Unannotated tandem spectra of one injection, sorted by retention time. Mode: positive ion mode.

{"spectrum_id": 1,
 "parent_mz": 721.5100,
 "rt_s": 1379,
 "mz_values": [417.435, 451.399, 465.454, 477.372, 479.455, 491.331, 493.290, 495.560, 507.314, 509.315, 519.372, 533.401, 535.424, 537.449, 551.495, 561.459, 563.498, 565.507, 575.408, 591.546, 607.473, 619.404, 633.442, 636.562, 647.435, 660.530, 661.546, 663.349, 675.587, 677.381, 685.577, 691.617, 694.704, 702.539, 703.651, 704.714],
 "intensity_values": [11, 10, 21, 14, 14, 11, 11, 11, 9, 10, 10, 9, 9, 10, 18, 12, 12, 14, 11, 22, 14, 9, 16, 10, 10, 12, 68, 30, 10, 14, 12, 10, 21, 20, 100, 17]}

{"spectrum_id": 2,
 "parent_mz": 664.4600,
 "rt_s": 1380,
 "mz_values": [395.264, 439.202, 440.207, 495.266, 496.269, 551.329, 552.332, 607.391, 608.394, 629.535, 647.546, 664.459],
 "intensity_values": [3, 2, 4, 25, 64, 23, 100, 6, 56, 2, 7, 11]}

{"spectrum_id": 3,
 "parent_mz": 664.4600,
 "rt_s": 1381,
 "mz_values": [551.421, 552.434, 607.709, 608.491, 609.185, 629.623, 646.553, 647.593],
 "intensity_values": [4, 13, 25, 100, 3, 2, 4, 4]}

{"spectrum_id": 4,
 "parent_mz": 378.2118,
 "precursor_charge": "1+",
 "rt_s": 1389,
 "mz_values": [85.075, 97.061, 99.073, 101.137, 111.137, 113.122, 115.031, 137.081, 139.123, 141.126, 157.038, 159.181, 195.166, 196.166, 203.116, 231.151, 248.133, 262.184, 272.005, 288.301, 289.188, 290.265, 293.170, 301.222, 318.021, 319.152, 320.173, 321.091, 332.230, 334.191, 337.159, 342.120, 343.192, 359.366, 360.233, 361.268],
 "intensity_values": [10, 21, 25, 13, 10, 18, 17, 6, 6, 17, 26, 7, 7, 5, 5, 7, 22, 5, 5, 5, 7, 13, 5, 6, 24, 12, 13, 5, 8, 13, 5, 15, 20, 14, 100, 82]}

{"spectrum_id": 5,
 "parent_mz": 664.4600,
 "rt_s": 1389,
 "mz_values": [395.264, 439.202, 440.207, 495.266, 496.269, 551.328, 552.331, 607.390, 608.394, 629.535, 647.545, 664.459],
 "intensity_values": [2, 3, 4, 27, 64, 23, 100, 6, 54, 2, 6, 10]}

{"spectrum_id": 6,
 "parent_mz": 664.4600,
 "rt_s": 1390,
 "mz_values": [551.395, 552.395, 607.724, 608.472, 609.185, 629.571, 646.642, 647.576],
 "intensity_values": [4, 13, 25, 100, 3, 3, 4, 4]}

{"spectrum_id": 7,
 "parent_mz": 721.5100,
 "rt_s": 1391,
 "mz_values": [95.119, 97.065, 97.100, 99.044, 109.101, 123.042, 157.087, 165.825, 184.073, 214.838, 239.237, 277.144, 283.263, 284.268, 321.328, 343.701, 347.180, 351.194, 622.799, 627.288, 693.367],
 "intensity_values": [30, 35, 45, 38, 35, 48, 31, 36, 51, 31, 50, 32, 100, 38, 37, 34, 38, 42, 36, 33, 34]}

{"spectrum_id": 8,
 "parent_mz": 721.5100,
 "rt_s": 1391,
 "mz_values": [283.333, 375.313, 403.340, 405.253, 433.342, 451.502, 463.519, 465.414, 477.320, 491.339, 493.437, 509.526, 519.521, 521.434, 533.406, 535.316, 547.425, 549.644, 551.380, 561.466, 591.508, 621.374, 633.390, 647.604, 658.452, 660.636, 661.626, 663.523, 675.675, 677.465, 685.487, 686.506, 694.827, 702.952, 703.751, 704.656],
 "intensity_values": [17, 9, 12, 11, 12, 10, 10, 24, 14, 13, 14, 14, 12, 17, 21, 10, 13, 9, 10, 11, 35, 11, 25, 17, 11, 17, 72, 32, 11, 13, 17, 13, 28, 44, 100, 23]}

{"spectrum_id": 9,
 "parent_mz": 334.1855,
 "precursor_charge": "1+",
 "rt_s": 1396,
 "mz_values": [95.046, 97.105, 101.076, 109.072, 111.151, 113.050, 115.113, 123.143, 125.116, 127.105, 135.151, 138.124, 141.116, 149.117, 153.115, 156.147, 157.161, 159.206, 162.157, 167.137, 169.045, 171.197, 187.193, 215.159, 225.204, 262.129, 274.187, 275.252, 276.208, 290.138, 292.311, 299.044, 306.269, 315.334, 316.177, 317.173],
 "intensity_values": [6, 29, 33, 12, 14, 13, 22, 12, 5, 8, 6, 6, 8, 12, 6, 5, 32, 5, 13, 24, 26, 26, 7, 36, 5, 6, 25, 8, 12, 21, 6, 44, 7, 9, 100, 99]}

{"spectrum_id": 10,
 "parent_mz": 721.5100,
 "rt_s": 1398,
 "mz_values": [98.106, 101.058, 109.101, 116.856, 123.041, 123.116, 133.086, 184.074, 196.900, 197.081, 215.833, 283.264, 327.148, 483.377, 495.422, 556.470, 574.480],
 "intensity_values": [45, 36, 56, 35, 78, 43, 52, 39, 32, 42, 37, 100, 35, 54, 46, 38, 39]}

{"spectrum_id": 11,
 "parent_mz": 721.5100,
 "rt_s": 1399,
 "mz_values": [283.288, 330.904, 405.228, 437.321, 449.264, 461.301, 465.289, 491.377, 493.276, 503.506, 507.286, 509.267, 531.446, 533.363, 549.396, 551.335, 561.462, 563.266, 589.562, 591.234, 593.360, 607.407, 617.514, 621.339, 633.469, 636.067, 647.325, 661.396, 663.404, 675.551, 685.358, 686.488, 694.626, 703.043, 703.703, 704.676],
 "intensity_values": [16, 12, 16, 11, 16, 11, 17, 12, 16, 14, 11, 11, 19, 14, 14, 16, 11, 15, 13, 45, 13, 16, 16, 15, 30, 11, 24, 100, 43, 21, 43, 14, 17, 67, 88, 21]}

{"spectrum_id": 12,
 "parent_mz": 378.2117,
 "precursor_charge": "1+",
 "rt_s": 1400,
 "mz_values": [97.124, 99.054, 101.116, 109.128, 111.005, 113.144, 115.079, 123.071, 137.030, 141.140, 142.183, 155.104, 157.121, 195.212, 231.231, 248.246, 275.776, 289.318, 290.211, 301.185, 315.210, 317.280, 318.209, 319.361, 320.321, 321.082, 331.122, 334.191, 335.182, 336.303, 342.252, 343.237, 350.263, 359.355, 360.239, 361.106],
 "intensity_values": [21, 36, 12, 9, 15, 17, 28, 19, 8, 14, 6, 11, 24, 19, 6, 16, 5, 7, 13, 9, 7, 12, 27, 20, 10, 5, 8, 9, 7, 5, 21, 21, 8, 27, 100, 96]}

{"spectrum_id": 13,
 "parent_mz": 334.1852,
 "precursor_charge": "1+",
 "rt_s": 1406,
 "mz_values": [95.091, 97.130, 99.060, 101.100, 109.078, 111.126, 113.085, 115.080, 121.088, 123.158, 125.147, 127.160, 131.059, 141.185, 155.067, 157.118, 171.105, 203.254, 204.212, 215.102, 219.266, 246.961, 249.019, 260.236, 271.094, 274.178, 276.166, 291.181, 292.218, 298.213, 299.107, 299.716, 306.224, 316.286, 317.266, 331.100],
 "intensity_values": [9, 21, 20, 26, 24, 19, 15, 23, 10, 18, 10, 7, 7, 10, 7, 28, 16, 12, 9, 31, 6, 8, 9, 9, 13, 15, 7, 6, 10, 7, 29, 6, 6, 82, 100, 6]}

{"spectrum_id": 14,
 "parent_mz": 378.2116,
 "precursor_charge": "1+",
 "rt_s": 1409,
 "mz_values": [97.092, 109.058, 113.112, 115.135, 121.116, 123.147, 137.168, 139.124, 141.077, 142.096, 155.150, 157.172, 159.177, 195.182, 196.116, 231.153, 248.164, 262.240, 264.270, 289.341, 290.208, 293.101, 304.296, 317.283, 318.212, 319.212, 320.291, 322.131, 334.310, 335.830, 342.357, 343.295, 350.418, 359.389, 360.295, 361.191],
 "intensity_values": [23, 6, 19, 29, 5, 21, 5, 6, 13, 8, 7, 14, 6, 6, 5, 6, 19, 6, 6, 6, 13, 6, 5, 6, 30, 14, 10, 6, 8, 11, 11, 19, 6, 23, 100, 80]}

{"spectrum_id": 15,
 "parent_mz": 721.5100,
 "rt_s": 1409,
 "mz_values": [95.086, 97.064, 109.101, 113.061, 123.041, 123.080, 134.831, 180.885, 181.083, 185.983, 193.082, 195.100, 283.264, 284.268, 295.153, 305.129, 311.034, 311.828, 342.145, 397.998, 417.001, 465.358, 493.886, 523.282, 605.383, 657.094, 661.506, 674.110],
 "intensity_values": [74, 86, 75, 64, 50, 55, 42, 45, 100, 46, 56, 65, 91, 87, 46, 55, 49, 38, 51, 43, 48, 56, 56, 47, 52, 44, 69, 39]}

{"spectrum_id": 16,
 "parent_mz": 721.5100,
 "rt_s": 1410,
 "mz_values": [283.288, 363.266, 419.141, 435.236, 463.409, 464.728, 465.525, 477.355, 479.324, 483.454, 493.402, 519.360, 521.500, 533.324, 537.631, 575.534, 590.836, 591.528, 621.462, 633.558, 647.679, 659.593, 660.610, 661.530, 662.808, 663.505, 675.575, 677.575, 684.977, 685.692, 686.477, 689.572, 694.836, 702.670, 703.663, 704.663],
 "intensity_values": [14, 8, 8, 9, 11, 10, 13, 18, 12, 9, 12, 10, 8, 13, 9, 12, 10, 28, 11, 15, 16, 8, 9, 61, 11, 32, 20, 26, 10, 18, 14, 11, 13, 22, 100, 21]}

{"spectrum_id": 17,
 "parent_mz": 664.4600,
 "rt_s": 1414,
 "mz_values": [426.438, 551.471, 552.431, 606.952, 607.846, 608.534, 609.400, 629.668, 646.720, 647.662],
 "intensity_values": [1, 4, 14, 1, 26, 100, 1, 3, 13, 5]}

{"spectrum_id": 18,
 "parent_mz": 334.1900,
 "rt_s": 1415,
 "mz_values": [95.114, 97.132, 99.063, 101.113, 111.086, 113.128, 115.143, 123.123, 131.093, 137.971, 141.108, 149.183, 153.034, 155.000, 157.172, 167.074, 169.127, 171.155, 180.109, 183.190, 202.258, 215.220, 247.201, 258.321, 271.007, 274.189, 275.195, 276.125, 288.697, 290.214, 292.700, 298.286, 299.157, 316.346, 317.175, 326.062],
 "intensity_values": [9, 20, 10, 15, 8, 17, 17, 9, 8, 5, 6, 15, 5, 7, 16, 14, 18, 12, 5, 7, 5, 47, 7, 5, 5, 28, 5, 9, 10, 10, 10, 10, 28, 100, 86, 5]}

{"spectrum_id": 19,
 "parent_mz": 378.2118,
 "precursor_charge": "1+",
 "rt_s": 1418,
 "mz_values": [97.105, 99.102, 101.091, 109.146, 111.139, 113.102, 115.074, 127.093, 129.003, 137.124, 141.072, 142.183, 151.106, 157.078, 159.099, 195.171, 238.139, 248.218, 280.270, 289.325, 293.087, 301.231, 305.288, 315.244, 317.290, 318.154, 319.307, 320.214, 332.328, 334.205, 336.322, 337.235, 342.279, 343.274, 360.328, 361.225],
 "intensity_values": [27, 33, 21, 6, 20, 31, 23, 6, 6, 9, 20, 17, 10, 31, 7, 15, 7, 30, 6, 13, 10, 7, 6, 13, 10, 41, 23, 19, 13, 10, 10, 10, 23, 20, 100, 83]}

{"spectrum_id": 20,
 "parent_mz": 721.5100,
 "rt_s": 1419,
 "mz_values": [95.085, 99.044, 109.102, 120.007, 123.042, 133.086, 138.843, 142.893, 152.964, 175.012, 221.116, 221.762, 237.111, 251.967, 255.122, 269.137, 277.858, 283.264, 284.267, 340.966, 379.167, 381.152, 425.462, 461.363, 464.299, 469.213, 487.715, 574.480, 611.139, 655.967],
 "intensity_values": [82, 36, 43, 33, 100, 64, 30, 32, 34, 37, 41, 31, 37, 37, 39, 39, 30, 60, 76, 35, 30, 29, 39, 36, 66, 33, 31, 37, 35, 37]}

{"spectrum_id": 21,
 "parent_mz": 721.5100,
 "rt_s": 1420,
 "mz_values": [255.202, 283.298, 377.241, 407.293, 433.293, 435.191, 447.260, 451.319, 463.209, 465.339, 477.216, 491.157, 493.274, 533.384, 547.352, 549.377, 561.390, 575.485, 589.376, 591.436, 603.642, 605.549, 607.492, 609.428, 633.355, 647.580, 660.872, 661.500, 663.413, 675.644, 677.508, 684.990, 694.690, 702.743, 703.581, 704.674],
 "intensity_values": [13, 25, 9, 10, 10, 11, 12, 9, 11, 18, 10, 15, 11, 11, 16, 16, 15, 15, 9, 33, 11, 15, 12, 10, 16, 23, 18, 78, 31, 16, 10, 15, 18, 38, 100, 34]}

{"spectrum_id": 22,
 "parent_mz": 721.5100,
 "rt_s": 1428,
 "mz_values": [109.101, 123.042, 154.864, 181.083, 195.101, 205.107, 211.095, 236.975, 239.235, 255.115, 269.243, 272.186, 283.263, 284.265, 313.971, 351.875, 454.044, 479.266, 563.123],
 "intensity_values": [30, 76, 30, 47, 36, 27, 39, 38, 43, 32, 34, 29, 100, 70, 30, 32, 32, 33, 32]}

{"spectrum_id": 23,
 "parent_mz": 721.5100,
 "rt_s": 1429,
 "mz_values": [283.225, 391.030, 419.248, 435.461, 465.321, 477.345, 505.251, 519.489, 533.446, 535.436, 551.457, 563.464, 574.620, 581.485, 591.439, 605.491, 607.447, 619.424, 621.237, 633.268, 635.164, 636.399, 647.529, 660.823, 661.514, 662.440, 663.495, 675.645, 677.191, 685.070, 686.161, 691.378, 694.817, 702.817, 703.573, 704.648],
 "intensity_values": [16, 10, 15, 9, 11, 14, 9, 10, 12, 9, 16, 12, 11, 9, 35, 10, 9, 9, 14, 23, 9, 9, 17, 23, 65, 11, 30, 9, 22, 13, 21, 9, 16, 33, 100, 23]}

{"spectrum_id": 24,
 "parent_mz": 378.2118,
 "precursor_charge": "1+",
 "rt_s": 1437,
 "mz_values": [85.070, 99.048, 100.993, 113.114, 123.109, 125.072, 137.130, 141.139, 151.972, 153.090, 157.151, 165.093, 169.061, 171.167, 195.123, 231.100, 248.210, 266.254, 289.307, 290.293, 304.239, 311.347, 315.196, 318.173, 319.308, 320.215, 331.371, 333.347, 334.345, 337.253, 342.106, 343.133, 350.427, 360.260, 361.205, 369.092],
 "intensity_values": [6, 37, 15, 22, 21, 7, 5, 7, 6, 5, 22, 4, 5, 5, 13, 6, 15, 5, 14, 8, 4, 4, 8, 27, 20, 14, 8, 6, 5, 10, 9, 20, 5, 100, 80, 6]}

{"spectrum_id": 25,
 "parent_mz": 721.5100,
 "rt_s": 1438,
 "mz_values": [97.064, 123.042, 195.100, 209.003, 223.095, 237.892, 255.232, 265.035, 283.263, 284.267, 311.183, 312.123, 385.278, 392.089, 411.325, 465.356, 479.272, 502.142, 532.681, 586.777, 639.676, 661.422, 661.486],
 "intensity_values": [35, 94, 43, 38, 51, 32, 40, 33, 100, 46, 42, 28, 34, 34, 66, 42, 41, 30, 30, 35, 33, 32, 33]}

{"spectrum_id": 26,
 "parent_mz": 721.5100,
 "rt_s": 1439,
 "mz_values": [269.248, 367.373, 393.265, 410.657, 435.300, 455.417, 461.410, 463.334, 465.460, 477.274, 507.467, 533.393, 547.258, 549.475, 561.524, 563.351, 575.531, 589.581, 591.428, 605.516, 621.505, 633.547, 647.521, 660.878, 661.535, 662.748, 663.502, 675.537, 677.409, 678.680, 685.602, 686.694, 694.740, 702.845, 703.698, 704.716],
 "intensity_values": [12, 9, 9, 10, 10, 11, 10, 11, 15, 12, 10, 18, 13, 18, 13, 9, 15, 11, 57, 11, 14, 19, 28, 21, 84, 10, 40, 17, 18, 13, 28, 14, 20, 39, 100, 27]}

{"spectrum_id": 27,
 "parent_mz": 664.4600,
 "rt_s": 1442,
 "mz_values": [263.237, 280.264, 309.279, 311.294, 377.254, 395.264, 439.203, 440.207, 495.266, 496.269, 551.329, 552.332, 607.391, 608.394, 629.536, 647.545, 664.460],
 "intensity_values": [1, 4, 7, 8, 1, 5, 2, 5, 28, 67, 24, 100, 5, 53, 3, 10, 9]}

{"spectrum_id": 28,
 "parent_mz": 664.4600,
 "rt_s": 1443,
 "mz_values": [309.333, 311.354, 551.465, 552.407, 607.518, 608.461, 609.164, 629.637, 646.621, 647.604],
 "intensity_values": [1, 1, 4, 13, 16, 100, 3, 4, 8, 6]}

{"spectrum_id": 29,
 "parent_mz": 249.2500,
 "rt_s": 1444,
 "mz_values": [118.136, 123.152, 132.133, 189.163, 191.227, 203.233, 205.188, 207.202, 213.166, 221.170, 231.200],
 "intensity_values": [27, 1, 100, 3, 2, 4, 2, 1, 1, 3, 14]}

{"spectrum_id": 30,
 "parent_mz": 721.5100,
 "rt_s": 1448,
 "mz_values": [283.305, 339.118, 361.225, 455.130, 465.400, 477.243, 479.338, 491.386, 493.293, 533.327, 535.366, 563.406, 589.272, 591.417, 603.332, 605.580, 607.468, 621.229, 633.514, 635.491, 636.353, 639.271, 647.394, 648.904, 660.833, 661.544, 663.518, 665.388, 675.812, 677.695, 685.486, 686.551, 694.683, 702.808, 703.674, 704.672],
 "intensity_values": [11, 8, 8, 8, 15, 8, 13, 8, 12, 12, 9, 9, 11, 34, 12, 8, 10, 17, 16, 10, 9, 8, 14, 10, 16, 75, 27, 8, 8, 11, 29, 12, 19, 40, 100, 21]}

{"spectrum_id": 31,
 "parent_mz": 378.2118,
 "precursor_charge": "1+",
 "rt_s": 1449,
 "mz_values": [99.027, 101.126, 109.090, 111.145, 113.088, 115.108, 121.125, 123.165, 137.116, 141.066, 151.103, 155.165, 157.125, 171.175, 193.138, 195.164, 222.096, 248.174, 266.214, 278.239, 290.177, 296.304, 301.232, 304.225, 315.245, 317.280, 318.218, 319.204, 320.227, 321.143, 332.365, 333.680, 343.306, 350.351, 360.286, 361.156],
 "intensity_values": [26, 14, 6, 11, 14, 27, 6, 11, 6, 12, 6, 6, 19, 5, 8, 7, 5, 15, 5, 5, 11, 6, 6, 5, 7, 7, 36, 18, 11, 5, 7, 5, 26, 7, 100, 85]}

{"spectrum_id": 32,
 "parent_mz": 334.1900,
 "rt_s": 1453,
 "mz_values": [109.145, 111.070, 113.119, 115.113, 123.141, 125.169, 131.135, 153.106, 155.133, 157.111, 167.131, 169.199, 171.145, 183.775, 187.101, 201.211, 204.195, 215.180, 222.283, 247.243, 249.159, 255.977, 257.162, 259.295, 271.278, 273.209, 274.215, 275.294, 276.226, 280.900, 292.259, 293.277, 298.179, 299.356, 316.308, 317.228],
 "intensity_values": [14, 8, 12, 19, 20, 6, 13, 9, 5, 12, 13, 20, 16, 4, 7, 7, 6, 21, 5, 4, 4, 4, 12, 8, 10, 5, 38, 9, 11, 5, 10, 4, 14, 38, 100, 85]}

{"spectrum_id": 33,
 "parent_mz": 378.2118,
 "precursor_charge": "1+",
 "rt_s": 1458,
 "mz_values": [99.110, 113.053, 115.135, 123.105, 125.146, 141.120, 142.162, 151.156, 152.176, 157.128, 159.200, 177.181, 194.067, 195.229, 219.274, 220.139, 231.260, 247.200, 248.149, 265.136, 274.270, 289.354, 290.321, 301.252, 315.375, 316.284, 318.379, 319.251, 320.244, 332.411, 334.269, 335.157, 336.193, 343.298, 360.312, 361.263],
 "intensity_values": [22, 20, 20, 9, 5, 6, 8, 5, 5, 19, 4, 5, 5, 11, 7, 5, 7, 7, 13, 4, 5, 6, 4, 5, 6, 6, 21, 15, 8, 7, 4, 5, 6, 16, 100, 67]}

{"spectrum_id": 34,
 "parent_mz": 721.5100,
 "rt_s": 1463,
 "mz_values": [283.306, 291.141, 389.324, 411.221, 437.309, 449.234, 454.386, 455.501, 465.389, 477.466, 483.475, 517.326, 531.439, 533.379, 535.391, 549.288, 551.399, 563.581, 575.357, 589.462, 591.377, 607.047, 633.360, 647.316, 660.732, 661.525, 663.342, 675.604, 676.760, 677.453, 678.490, 685.408, 694.677, 702.723, 703.662, 704.600],
 "intensity_values": [9, 8, 5, 6, 8, 6, 7, 9, 9, 7, 5, 5, 6, 8, 5, 5, 6, 5, 6, 9, 24, 6, 13, 15, 11, 38, 23, 7, 6, 7, 6, 17, 12, 50, 100, 13]}

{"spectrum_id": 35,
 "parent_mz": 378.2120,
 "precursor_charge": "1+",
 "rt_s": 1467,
 "mz_values": [93.036, 97.082, 99.135, 101.106, 113.036, 115.104, 123.131, 131.147, 141.178, 149.123, 155.194, 165.160, 171.179, 193.191, 243.164, 248.235, 251.228, 264.300, 271.275, 275.268, 289.846, 293.232, 318.297, 319.209, 320.287, 321.326, 332.205, 334.206, 335.031, 336.358, 342.342, 343.311, 350.158, 359.370, 360.297, 361.288],
 "intensity_values": [3, 11, 23, 8, 16, 21, 15, 6, 15, 4, 5, 6, 3, 5, 4, 12, 3, 4, 5, 4, 13, 4, 22, 20, 11, 5, 7, 5, 4, 6, 11, 16, 4, 14, 100, 52]}

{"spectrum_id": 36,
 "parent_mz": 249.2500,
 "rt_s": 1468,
 "mz_values": [109.114, 118.119, 132.144, 137.124, 161.160, 187.158, 189.182, 191.199, 193.227, 203.097, 205.151, 207.149, 221.121, 231.155],
 "intensity_values": [1, 29, 100, 2, 1, 2, 2, 2, 1, 2, 2, 3, 2, 13]}

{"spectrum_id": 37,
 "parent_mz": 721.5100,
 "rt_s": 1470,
 "mz_values": [95.086, 97.064, 99.005, 109.101, 111.079, 123.042, 123.081, 166.959, 181.084, 195.099, 197.079, 227.741, 263.288, 283.263, 284.273, 293.102, 295.155, 308.295, 309.299, 320.254, 393.141, 436.042, 465.350, 533.376, 574.499, 605.377, 621.598, 665.830],
 "intensity_values": [69, 48, 31, 51, 32, 71, 58, 30, 70, 49, 46, 31, 31, 100, 31, 37, 40, 64, 35, 32, 35, 31, 35, 46, 36, 58, 34, 33]}

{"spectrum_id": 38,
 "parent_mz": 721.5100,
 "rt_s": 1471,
 "mz_values": [283.291, 291.171, 379.322, 451.337, 475.435, 477.318, 491.413, 507.379, 509.257, 517.278, 521.479, 531.393, 533.328, 535.529, 549.471, 577.356, 591.542, 593.534, 607.352, 609.360, 621.503, 633.462, 645.615, 647.126, 660.753, 661.603, 662.401, 663.404, 677.184, 678.871, 685.417, 686.477, 694.802, 702.919, 703.730, 704.687],
 "intensity_values": [11, 10, 9, 13, 11, 16, 11, 12, 9, 11, 11, 11, 14, 17, 13, 9, 23, 9, 19, 9, 10, 15, 10, 19, 11, 76, 12, 26, 13, 9, 21, 12, 16, 57, 100, 24]}

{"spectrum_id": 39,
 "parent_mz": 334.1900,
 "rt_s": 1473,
 "mz_values": [97.099, 99.133, 101.136, 109.113, 113.065, 115.067, 123.117, 137.131, 141.108, 151.160, 153.139, 155.131, 157.155, 167.108, 169.115, 171.103, 194.096, 202.199, 204.246, 215.178, 218.174, 222.152, 223.164, 249.185, 271.161, 272.279, 274.209, 276.189, 277.112, 288.282, 292.168, 298.300, 299.188, 306.195, 316.165, 317.168],
 "intensity_values": [15, 12, 9, 9, 15, 17, 8, 5, 7, 8, 5, 5, 10, 10, 14, 17, 5, 7, 14, 27, 5, 4, 6, 7, 7, 4, 17, 15, 9, 7, 6, 8, 11, 9, 100, 60]}

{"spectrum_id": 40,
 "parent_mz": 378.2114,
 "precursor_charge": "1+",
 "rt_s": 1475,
 "mz_values": [97.120, 99.108, 101.079, 113.128, 115.097, 130.984, 141.109, 142.140, 159.164, 191.105, 194.935, 196.194, 199.157, 231.229, 233.182, 248.238, 250.135, 290.286, 301.301, 303.296, 304.328, 317.329, 318.247, 319.262, 320.254, 322.125, 333.377, 334.290, 336.163, 337.374, 342.206, 343.317, 359.419, 360.311, 361.193, 369.753],
 "intensity_values": [18, 22, 13, 13, 23, 5, 12, 5, 7, 5, 7, 5, 4, 7, 5, 19, 5, 7, 9, 7, 5, 6, 36, 29, 8, 5, 5, 6, 10, 6, 14, 25, 15, 100, 72, 8]}

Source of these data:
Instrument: LTQ Velos ETD
Run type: blank
Method: LC-MS/MS lipidomics, positive mode
Dataset: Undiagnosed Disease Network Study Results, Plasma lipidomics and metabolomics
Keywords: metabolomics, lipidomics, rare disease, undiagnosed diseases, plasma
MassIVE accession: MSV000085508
